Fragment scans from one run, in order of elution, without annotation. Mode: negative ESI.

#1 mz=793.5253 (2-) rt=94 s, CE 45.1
{"mz": [168.0392,224.0661,255.2278,256.2311,279.2280,280.2308,281.2434,282.2445,283.2607,303.2308,480.3028,743.5981,744.5942], "intensity": [65.7,7.0,85.5,20.0,100.0,47.3,76.8,13.6,4.9,6.2,5.6,16.2,6.3]}

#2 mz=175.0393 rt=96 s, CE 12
{"mz": [101.0026,102.9823,103.0198,117.0015,119.0115,120.0113,129.0318,131.0051,132.9898,134.0238,134.9641,146.0358,154.9447,158.0020,175.0397], "intensity": [12.5,9.6,5.8,3.7,9.5,6.0,6.1,3.4,10.2,1.8,3.2,4.9,2.1,5.8,100.0]}

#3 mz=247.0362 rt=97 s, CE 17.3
{"mz": [115.0962,116.9073,119.0461,141.9911,151.0385,157.0191,178.9773,179.9989,187.9517,193.0837,223.0498,245.0113], "intensity": [96.2,39.2,58.0,91.8,81.5,51.7,72.4,70.4,100.0,47.1,59.6,18.8]}

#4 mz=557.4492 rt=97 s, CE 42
{"mz": [119.0143,181.1188,195.1329,221.1521,238.7415,277.2131,279.2291,281.2448,495.4464,497.4680,499.4797,539.4353,540.4428,541.4536,542.4260,542.4565,543.4725,557.4518], "intensity": [23.2,28.1,33.5,71.1,21.6,21.2,45.1,27.0,47.7,37.0,19.7,65.3,35.6,100.0,29.1,69.3,40.0,38.7]}

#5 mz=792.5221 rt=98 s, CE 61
{"mz": [168.0400,169.0431,224.0632,255.2281,256.2309,279.2276,280.2315,281.2432,282.2443,283.2538], "intensity": [53.5,4.1,10.9,88.4,9.1,100.0,23.7,59.9,7.1,4.4]}

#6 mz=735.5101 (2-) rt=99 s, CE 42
{"mz": [168.0393,685.5195,686.5244,687.5347,688.5375], "intensity": [100.0,11.1,6.5,63.0,21.7]}

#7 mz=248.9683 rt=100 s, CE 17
{"mz": [127.9306,146.0186,169.0252,208.9783,228.9807,229.9934,230.9714,248.9683], "intensity": [1.1,1.6,3.4,2.1,1.2,1.2,1.0,100.0]}

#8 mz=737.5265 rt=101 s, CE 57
{"mz": [168.0392], "intensity": [100.0]}

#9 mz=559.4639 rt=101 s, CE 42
{"mz": [169.1201,181.1176,195.1035,195.1320,230.0326,251.1944,280.2397,295.2543,442.9384,497.4626,498.4669,499.4807,541.3974,541.4528,542.4618,543.4661,544.4680,559.4687], "intensity": [12.7,58.9,11.7,32.4,12.9,23.3,12.9,11.2,11.2,36.2,20.7,27.5,18.5,100.0,29.8,42.9,22.7,28.6]}

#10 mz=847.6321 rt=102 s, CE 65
{"mz": [168.0393,169.0408,283.2602], "intensity": [100.0,4.9,4.9]}

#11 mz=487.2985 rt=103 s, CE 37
{"mz": [108.9879,112.9839,119.0142,172.9818,177.0896,194.0000,198.1798,202.0452,283.1053,286.9917,299.9899,302.9892,380.0149,387.3203,404.9767,430.9708,431.3357,451.3738], "intensity": [56.3,66.7,56.2,60.4,70.9,87.8,100.0,54.1,99.6,57.1,50.4,61.2,55.1,91.9,66.5,71.4,54.9,65.7]}

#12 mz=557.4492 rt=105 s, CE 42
{"mz": [181.1175,209.1487,221.1514,223.1539,279.2302,279.2658,283.2545,495.4499,496.4468,497.4613,498.4731,499.4783,539.4367,540.4396,541.4037,541.4529,542.4568,543.4665], "intensity": [43.5,23.2,61.4,22.1,38.1,24.1,47.9,43.0,30.7,56.6,32.3,49.2,100.0,57.9,25.7,95.9,72.7,22.8]}

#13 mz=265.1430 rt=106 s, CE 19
{"mz": [114.0266,117.0279,125.0332,132.0553,156.9885,158.0242,187.0696,193.0034,195.0733,204.0347,206.9998,214.9555,215.9721,216.9816,218.9864,222.8938,248.9788,265.1426], "intensity": [6.1,2.3,9.2,2.5,2.9,6.3,3.9,6.5,4.3,6.1,5.9,5.9,3.4,5.7,5.9,3.3,6.0,100.0]}

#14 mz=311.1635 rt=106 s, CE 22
{"mz": [119.0480,135.0016,183.0079,184.0129,185.0041,197.0231,206.9799,225.0527,266.9641,311.1632], "intensity": [4.2,2.5,53.9,17.8,2.4,4.3,2.3,2.4,2.2,100.0]}

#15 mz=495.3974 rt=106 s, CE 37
{"mz": [157.0835,169.1545,170.1589,171.0997,179.1384,195.1377,197.1510,215.1617,216.1634,279.2273,280.2294,281.2461,297.2376,298.2420,477.3877,478.3892,479.4043,495.3974], "intensity": [14.5,65.3,15.5,20.4,28.7,18.8,65.0,49.0,27.6,90.7,14.7,13.1,100.0,28.0,33.3,16.6,16.6,26.3]}

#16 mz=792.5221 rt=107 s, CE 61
{"mz": [168.0396,224.0655,255.2278,256.2323,279.2277,280.2320,281.2434,282.2439], "intensity": [25.0,6.7,62.8,9.7,100.0,25.7,41.5,6.8]}

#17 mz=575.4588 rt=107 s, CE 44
{"mz": [157.0815,171.0990,277.2072,278.2166,279.2289,281.2429,295.2213,297.2382,387.3555,513.4614,515.4738,516.4730,557.4500,558.4508,559.4648,560.4676,561.4789,575.4621], "intensity": [15.1,30.5,15.2,20.3,68.0,26.9,37.5,100.0,14.2,32.7,37.3,29.5,48.3,31.2,74.5,27.8,14.6,16.4]}

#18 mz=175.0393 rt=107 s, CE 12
{"mz": [101.0025,102.9834,103.9851,105.9940,118.0245,119.0139,119.9967,132.9837,133.9950,136.0138,140.9893,143.0132,145.0273,159.0420,159.0545,161.0061,173.0186,175.0390], "intensity": [4.7,1.6,6.4,4.6,1.6,6.5,1.9,3.6,2.9,2.4,5.2,6.0,2.7,7.6,2.2,3.8,2.7,100.0]}

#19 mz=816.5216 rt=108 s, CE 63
{"mz": [168.0392,224.0651,255.2282,256.2308,259.2361,279.2274,280.2319,281.2424,283.2587,303.2272,304.2284,305.2434,306.2465], "intensity": [73.6,10.2,100.0,13.9,5.4,83.7,6.7,19.1,11.6,46.8,5.0,48.0,13.1]}

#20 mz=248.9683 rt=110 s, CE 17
{"mz": [120.0112,139.1710,228.9810,248.9683], "intensity": [1.4,0.5,1.5,100.0]}

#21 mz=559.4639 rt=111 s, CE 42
{"mz": [154.0229,169.1155,181.1193,195.1365,209.1346,283.2578,367.9419,405.3552,497.4665,498.4670,499.4800,506.4477,515.4706,541.4564,542.4542,543.4688,544.4746,559.4703], "intensity": [12.4,12.2,32.2,48.0,12.4,24.1,12.6,12.7,92.4,60.6,44.4,11.7,14.9,100.0,46.1,48.6,27.4,23.0]}

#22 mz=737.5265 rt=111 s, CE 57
{"mz": [168.0396,169.0421], "intensity": [100.0,5.5]}

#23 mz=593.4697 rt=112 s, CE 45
{"mz": [125.0932,141.1256,171.0984,279.2269,280.2310,281.2433,295.2215,297.2384,313.2314,315.2485,316.2505,557.4509,559.4650,575.4619,576.4631,577.4753,578.4800,593.4706], "intensity": [13.1,16.6,22.6,89.4,27.2,39.9,21.9,91.8,40.6,100.0,14.1,16.6,22.7,29.0,20.1,38.9,17.2,24.0]}

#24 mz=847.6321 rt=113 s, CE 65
{"mz": [168.0398,169.0419], "intensity": [100.0,5.2]}

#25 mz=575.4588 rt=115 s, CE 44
{"mz": [141.1173,171.0974,181.1140,195.1329,259.2061,277.2130,278.2155,279.2288,295.2204,297.2380,495.4449,497.4644,513.4504,515.4728,557.4509,559.4547,560.4660,575.4571], "intensity": [31.3,41.8,26.6,27.5,25.3,69.7,26.7,56.5,28.6,100.0,23.1,26.0,51.0,37.1,89.0,74.3,42.7,44.5]}

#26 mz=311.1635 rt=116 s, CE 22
{"mz": [112.9989,152.0717,182.9786,183.0085,184.0139,197.0207,200.0115,206.9809,266.0080,311.1628], "intensity": [3.5,3.9,3.9,69.7,15.3,5.7,3.8,2.9,3.0,100.0]}

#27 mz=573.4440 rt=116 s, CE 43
{"mz": [113.0936,125.0948,171.0978,223.1295,277.2118,279.2276,281.2430,293.2079,297.2376,513.4374,513.4619,514.4636,515.4723,555.4316,557.4497,558.4509,559.4645,573.4449], "intensity": [20.3,24.0,33.7,20.7,54.3,87.5,29.4,30.4,54.4,22.0,38.9,20.6,21.5,41.6,100.0,44.6,28.0,28.1]}

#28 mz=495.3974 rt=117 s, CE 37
{"mz": [153.1212,169.1567,179.1391,197.1483,215.1598,216.1633,279.2292,280.2314,281.2460,282.1108,290.9810,291.2616,297.2403,298.2387,433.3957,477.3891,478.3940,495.3952], "intensity": [18.1,60.4,21.3,34.7,75.5,18.0,68.4,18.7,25.3,25.7,17.9,20.9,100.0,19.3,24.0,67.6,37.6,23.6]}

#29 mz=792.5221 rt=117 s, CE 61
{"mz": [168.0390,224.0647,255.2284,256.2314,279.2271,280.2315,281.2430,282.2480], "intensity": [23.2,5.5,58.9,11.1,100.0,18.2,37.1,5.2]}

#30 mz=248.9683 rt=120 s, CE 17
{"mz": [108.8623,180.9859,194.9809,202.9770,248.9676], "intensity": [0.8,0.7,0.8,2.4,100.0]}

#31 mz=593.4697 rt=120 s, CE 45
{"mz": [141.1240,171.0971,277.2124,279.2288,281.2440,295.2212,297.2365,298.2433,313.2339,315.2487,316.2529,515.4730,557.4445,559.4673,575.4606,576.4587,577.4713,593.4655], "intensity": [32.3,35.6,18.4,71.6,16.0,22.2,85.9,19.0,26.8,100.0,20.6,19.7,23.6,37.3,28.9,20.1,34.1,53.5]}

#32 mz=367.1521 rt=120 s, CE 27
{"mz": [154.9940,162.0146,164.0022,169.0638,169.9949,170.0793,170.9862,192.0746,199.1084,210.9880,266.9729,290.9689,298.0743,311.1566,319.9651,348.9771,350.9932,367.1524], "intensity": [2.6,3.7,7.3,3.7,3.7,2.7,2.6,2.8,3.5,7.7,2.4,2.5,5.0,3.3,3.6,3.5,2.4,100.0]}

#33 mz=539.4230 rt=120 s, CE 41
{"mz": [141.1238,143.1070,145.0524,157.1196,171.1325,179.1728,180.1811,201.1092,223.1565,237.2152,297.2369,298.2405,313.2323,315.1938,315.2483,316.2519,317.2510,351.1272], "intensity": [6.8,4.6,4.8,6.6,4.9,5.4,5.6,6.7,5.7,4.6,21.2,5.6,17.0,8.0,100.0,22.3,11.7,4.9]}

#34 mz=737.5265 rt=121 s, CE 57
{"mz": [168.0394,169.0424,687.5334], "intensity": [100.0,4.6,4.1]}

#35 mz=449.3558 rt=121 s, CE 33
{"mz": [111.0780,128.1116,138.0151,163.0625,163.9934,229.9934,270.9777,280.2302,349.2695,387.3599,390.3718,405.3696,406.3724,413.3297,431.3456,432.3398,433.3560,449.3522], "intensity": [19.8,15.2,17.5,14.3,13.8,22.2,15.3,20.4,14.5,46.2,16.6,62.0,24.5,15.3,100.0,35.5,53.7,30.3]}

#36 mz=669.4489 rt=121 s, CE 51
{"mz": [111.0769,123.0783,125.0931,126.0984,134.9803,169.0784,187.0935,188.0998,204.9848,213.1013,255.2275,261.1276,283.2001,337.9878,340.9773,418.9771,454.9822,628.9885], "intensity": [21.5,7.4,100.0,17.6,7.5,14.8,65.7,11.5,9.2,8.3,53.1,23.7,9.2,9.9,8.4,10.8,7.4,7.6]}

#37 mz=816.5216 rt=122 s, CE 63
{"mz": [152.9918,168.0395,224.0654,237.2164,255.2271,256.2313,279.2283,280.2291,281.2422,283.2577,303.2275,304.2279,305.2417,306.2456], "intensity": [4.8,42.9,17.0,4.1,100.0,23.4,52.6,4.7,12.9,12.5,35.1,7.4,40.3,11.9]}

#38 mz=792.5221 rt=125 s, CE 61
{"mz": [152.9922,168.0392,224.0656,255.2276,256.2314,279.2270,280.2314,281.2429,282.2449], "intensity": [4.0,23.3,7.3,72.6,13.8,100.0,20.9,41.7,8.1]}

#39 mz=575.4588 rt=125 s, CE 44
{"mz": [111.0780,128.9931,181.1178,183.0954,251.2330,277.2124,279.2276,281.2434,295.2219,297.2386,315.2487,518.9636,539.4346,541.4472,557.4505,558.4501,559.4650,575.4557], "intensity": [39.7,37.7,42.3,49.9,36.6,57.5,61.5,81.7,37.8,78.8,36.4,36.7,36.5,42.0,79.1,58.3,100.0,54.1]}

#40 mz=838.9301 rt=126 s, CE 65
{"mz": [118.9863,146.9806,149.1288,168.0398,168.9844,226.9875,255.2279,256.2296,279.2062,279.2277,281.2416,290.9986,303.2270,439.9955,446.9646,553.9743,554.9643,650.9713], "intensity": [24.5,8.1,9.4,15.2,11.8,7.6,100.0,9.7,7.1,18.3,13.1,7.7,18.9,8.6,8.3,9.6,7.3,9.0]}

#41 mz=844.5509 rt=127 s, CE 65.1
{"mz": [168.0390,169.0443,224.0652,255.2270,259.2350,274.8078,279.2271,281.2427,282.2460,283.2595,284.2628,303.2260,304.2303,305.2428,306.2459,307.2620,331.2567], "intensity": [100.0,10.0,10.6,8.3,5.4,4.2,5.3,6.8,4.1,91.4,12.4,40.6,11.4,46.3,10.1,4.2,7.7]}

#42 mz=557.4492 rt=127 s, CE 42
{"mz": [123.0041,125.0916,195.1363,279.2274,280.2264,281.2453,282.2449,283.2587,284.2618,285.2163,495.4497,496.4471,497.4593,539.4358,540.4453,541.4505,542.4554,557.4500], "intensity": [7.5,9.8,8.7,10.2,12.8,6.9,7.8,100.0,19.3,8.5,29.2,14.2,15.8,28.6,12.0,19.4,11.1,24.8]}

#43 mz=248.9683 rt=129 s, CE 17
{"mz": [144.9812,225.7412,230.9996,248.9680], "intensity": [2.1,1.0,1.6,100.0]}

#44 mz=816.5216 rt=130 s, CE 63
{"mz": [168.0397,224.0637,255.2281,256.2314,279.2271,281.2426,283.2590,303.2258,304.2305,305.2434,306.2468], "intensity": [23.3,14.6,100.0,13.9,59.2,16.7,9.2,39.5,9.8,39.9,5.2]}

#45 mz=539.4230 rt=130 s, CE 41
{"mz": [111.0359,127.0736,127.1089,141.1236,171.0985,171.1330,179.1743,201.0986,255.2259,297.2048,297.2369,298.2430,313.2320,314.2360,315.2481,316.2522,495.4319,503.4069], "intensity": [5.9,6.8,17.8,8.9,7.8,6.8,8.4,5.4,4.8,6.0,28.4,6.3,7.7,5.5,100.0,34.0,5.7,5.7]}

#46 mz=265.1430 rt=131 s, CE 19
{"mz": [101.0092,105.0527,109.0259,109.9622,110.0207,111.0016,116.9944,120.9858,163.0503,170.8493,184.9942,188.9986,207.0797,217.0019,244.9787,246.9814,247.0155,265.1431], "intensity": [6.8,8.8,5.5,2.8,2.9,2.3,2.6,2.9,4.2,4.1,4.6,2.5,7.3,5.3,5.2,4.0,3.1,100.0]}

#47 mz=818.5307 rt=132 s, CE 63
{"mz": [168.0390,224.0643,255.2276,256.2293,279.2278,280.2310,281.2428,282.2465,283.2584,303.2287,305.2433,306.2468], "intensity": [30.4,9.2,40.4,15.1,100.0,13.0,20.8,4.8,33.9,8.1,35.0,12.7]}

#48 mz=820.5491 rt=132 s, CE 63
{"mz": [168.0399,224.0639,255.2270,256.2330,279.2276,280.2298,281.2415,282.2473,283.2587,284.2622,305.2412,306.2473,307.2563], "intensity": [39.2,10.7,11.7,4.6,100.0,22.7,36.9,8.1,59.8,12.4,10.1,4.6,5.6]}

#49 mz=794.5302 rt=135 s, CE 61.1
{"mz": [168.0397,224.0647,255.2276,256.2331,257.2362,279.2269,280.2300,281.2432,282.2465,283.2576], "intensity": [13.5,5.8,58.3,18.6,4.5,50.7,24.3,100.0,20.1,4.6]}

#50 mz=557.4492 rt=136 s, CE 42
{"mz": [168.0273,224.0631,225.0673,281.2444,282.2444,283.2583,284.2601,285.2654,495.4197,495.4504,496.4499,497.4630,498.4697,539.4398,540.4368,541.4487,542.4529,557.4485], "intensity": [9.3,20.6,7.0,20.8,8.1,100.0,28.6,8.6,6.5,19.8,7.2,28.2,9.4,27.2,16.1,24.6,11.6,15.2]}

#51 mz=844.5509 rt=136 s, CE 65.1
{"mz": [112.9806,152.9940,168.0391,224.0625,255.2271,259.2373,281.2439,283.2587,284.2616,303.2266,304.2320,305.2039,305.2416,306.2436,331.2555], "intensity": [6.7,4.2,72.4,11.7,5.1,11.6,16.0,100.0,17.9,35.9,10.0,4.9,59.4,7.3,4.3]}

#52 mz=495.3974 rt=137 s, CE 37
{"mz": [111.0787,132.9855,141.1248,155.1058,169.1561,170.1587,171.0990,179.1412,197.1504,215.1587,261.2126,279.2299,280.2349,297.2387,298.2376,328.9742,340.0285,477.3799], "intensity": [23.0,14.3,19.6,16.5,77.9,15.6,20.4,44.1,100.0,69.9,14.6,68.5,23.1,93.6,36.2,14.3,15.2,26.9]}

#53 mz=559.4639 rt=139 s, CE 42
{"mz": [112.9845,125.0899,130.0839,181.1227,195.1356,221.1463,224.0652,283.2590,284.2597,479.9801,497.4630,498.4737,499.4799,541.4564,542.4320,542.4627,543.4661,544.9328], "intensity": [8.7,9.4,9.0,12.0,9.7,8.3,12.4,100.0,31.8,7.3,27.7,19.1,20.4,50.6,7.4,14.3,21.1,8.0]}

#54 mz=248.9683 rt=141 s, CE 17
{"mz": [134.0470,231.9885,248.9678], "intensity": [0.9,1.2,100.0]}

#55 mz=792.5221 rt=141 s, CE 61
{"mz": [168.0398,224.0638,255.2273,256.2319,279.2280,280.2303,281.2437,282.2460], "intensity": [12.7,6.9,60.2,8.2,100.0,16.1,42.4,7.0]}

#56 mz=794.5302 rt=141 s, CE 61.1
{"mz": [168.0395,224.0657,255.2275,256.2296,279.2279,280.2299,281.2433,282.2471,283.2574], "intensity": [12.6,9.7,75.6,15.0,39.2,16.2,100.0,15.8,6.2]}

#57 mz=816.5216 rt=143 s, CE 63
{"mz": [168.0398,224.0641,255.2284,256.2291,279.2283,280.2294,281.2415,283.2581,303.2266,304.2299,305.2413,306.2495], "intensity": [26.8,10.6,97.4,18.8,100.0,8.4,22.7,16.4,45.5,9.3,62.4,7.3]}

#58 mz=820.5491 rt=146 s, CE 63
{"mz": [168.0393,224.0650,255.2234,279.2279,280.2294,281.2018,281.2433,282.2468,283.2588,284.2618,305.2418,307.2588], "intensity": [38.1,10.6,8.8,100.0,21.4,4.1,27.3,8.0,61.7,9.2,13.4,7.4]}

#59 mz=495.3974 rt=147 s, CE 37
{"mz": [169.1548,171.1008,179.1403,190.9859,197.1511,197.1849,213.1415,215.1592,216.1625,279.2280,281.2411,282.2391,297.2341,433.3961,477.3864,477.4190,478.3834,495.3972], "intensity": [66.3,30.9,54.6,24.0,49.2,24.5,26.2,39.7,34.6,100.0,20.0,20.2,82.4,18.9,52.6,27.3,32.8,51.4]}

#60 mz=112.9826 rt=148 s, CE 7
{"mz": [113.0655], "intensity": [100.0]}

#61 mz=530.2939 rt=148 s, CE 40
{"mz": [168.0408,224.0636,255.2282,256.2306], "intensity": [4.3,7.7,100.0,16.1]}

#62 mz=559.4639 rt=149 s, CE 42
{"mz": [112.9846,139.0142,195.1330,279.2260,281.2353,283.2204,283.2582,284.2618,285.2664,287.2248,497.4622,498.4619,499.4787,541.4538,542.4604,543.4645,544.4724,559.4641], "intensity": [8.4,9.2,13.3,8.1,12.2,11.1,100.0,51.5,14.6,8.6,31.2,22.7,33.2,64.4,23.2,17.4,14.6,21.1]}

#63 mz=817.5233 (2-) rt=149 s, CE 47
{"mz": [168.0390,224.0651,255.2274,256.2306,279.2273,280.2318,281.2426,283.2581,303.2257,304.2305,305.2418,306.2450,480.2990,769.6125], "intensity": [18.1,6.0,44.7,7.7,100.0,7.9,16.9,22.8,21.8,11.2,55.2,8.5,4.2,4.2]}

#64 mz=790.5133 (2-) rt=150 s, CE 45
{"mz": [168.0385,255.2273,279.2277,280.2306], "intensity": [4.7,33.3,100.0,13.8]}

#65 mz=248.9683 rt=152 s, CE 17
{"mz": [149.0340,151.0812,178.9912,248.9684], "intensity": [1.3,1.3,1.0,100.0]}

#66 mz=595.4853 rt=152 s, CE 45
{"mz": [127.1053,155.1051,157.1208,171.0993,279.2273,280.2292,281.2372,282.2423,295.2194,297.2374,298.2362,313.2310,315.2473,316.2510,559.4662,577.4683,578.4827,595.4873], "intensity": [19.4,23.8,18.0,24.6,100.0,17.6,37.2,16.4,17.0,63.7,19.7,52.4,93.0,17.8,25.4,47.3,43.1,43.1]}

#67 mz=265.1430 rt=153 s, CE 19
{"mz": [105.0528,118.0245,120.9753,136.9917,163.0479,166.0324,169.0432,170.9818,180.9718,204.9883,205.0311,211.0016,216.9859,223.1810,223.2047,235.0373,244.9843,265.1431], "intensity": [9.8,5.5,6.0,3.1,6.6,2.7,3.7,5.3,2.9,2.3,3.2,2.5,4.7,5.5,5.3,4.3,5.0,100.0]}

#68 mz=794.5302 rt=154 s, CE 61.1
{"mz": [168.0401,224.0619,255.2276,256.2315,279.2262,280.2304,281.2427,282.2427,283.2567], "intensity": [8.0,4.3,47.4,14.2,36.5,16.1,100.0,11.0,6.2]}

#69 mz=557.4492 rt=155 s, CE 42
{"mz": [127.0698,224.0595,267.1780,279.2217,280.2328,281.2430,282.2476,283.2590,284.2623,495.4495,496.4502,497.4458,498.4680,539.4387,540.4476,541.4516,557.4478], "intensity": [5.1,13.6,4.6,5.5,5.6,24.0,10.8,100.0,17.0,18.3,7.3,8.3,8.9,18.0,8.8,16.7,11.6]}

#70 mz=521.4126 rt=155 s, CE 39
{"mz": [143.0684,197.1848,225.2207,228.0178,249.1814,269.2044,270.2085,271.2203,317.2774,354.1414,365.2884,391.3097,442.4051,459.4126,503.4043,504.4029,505.4081,506.4208], "intensity": [49.3,41.5,86.6,32.1,36.3,28.8,29.6,60.6,30.2,31.8,33.5,43.7,29.1,48.2,100.0,36.2,73.2,36.8]}

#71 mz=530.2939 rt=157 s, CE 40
{"mz": [224.0622,255.2280,256.2318], "intensity": [5.2,100.0,23.1]}

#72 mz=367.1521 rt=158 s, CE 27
{"mz": [111.0493,129.0147,130.9890,169.1431,216.9839,237.0161,238.9744,240.0280,242.9658,248.9583,262.9861,270.0140,311.1639,330.9766,348.9691,349.2767,351.2832,367.1499], "intensity": [5.2,4.7,5.0,5.5,6.8,4.7,4.3,5.2,4.0,4.2,4.6,4.4,10.3,4.0,6.7,3.9,4.8,100.0]}

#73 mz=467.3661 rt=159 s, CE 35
{"mz": [113.0940,141.1242,157.0800,169.1556,187.1303,195.0633,215.1635,263.2172,269.2139,279.2258,281.2468,297.2332,305.2768,423.3695,449.3543,450.3561,453.3304,467.3667], "intensity": [18.3,21.3,24.5,20.5,37.0,21.7,51.6,24.9,23.7,36.5,22.3,26.2,17.9,32.1,100.0,50.4,16.6,52.7]}

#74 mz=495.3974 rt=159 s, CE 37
{"mz": [101.0029,113.0691,118.0131,169.1129,169.1553,179.1411,195.0103,197.1516,215.1332,215.1601,215.2372,279.2262,283.0019,297.2378,396.9877,477.3847,478.3882,495.3977], "intensity": [19.5,22.8,24.7,18.7,35.2,28.8,19.4,56.7,18.4,36.9,28.3,47.1,21.7,100.0,19.8,51.9,20.6,23.6]}

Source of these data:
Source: Homo sapiens
Instrument: Agilent 6550 QTOF
Preparation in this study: Chloroform-methanol (2:1) extraction split into aqueous and organic fractions, reconstituted in methanol-water with reserpine internal standard; HILIC and RPLC on Agilent 6550 Q-TOF, positive and negative ionization.
Sample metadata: method: HILIC negative mode; material: follicular fluid; sample source: Follicular fluid; fertility status: Control
Title: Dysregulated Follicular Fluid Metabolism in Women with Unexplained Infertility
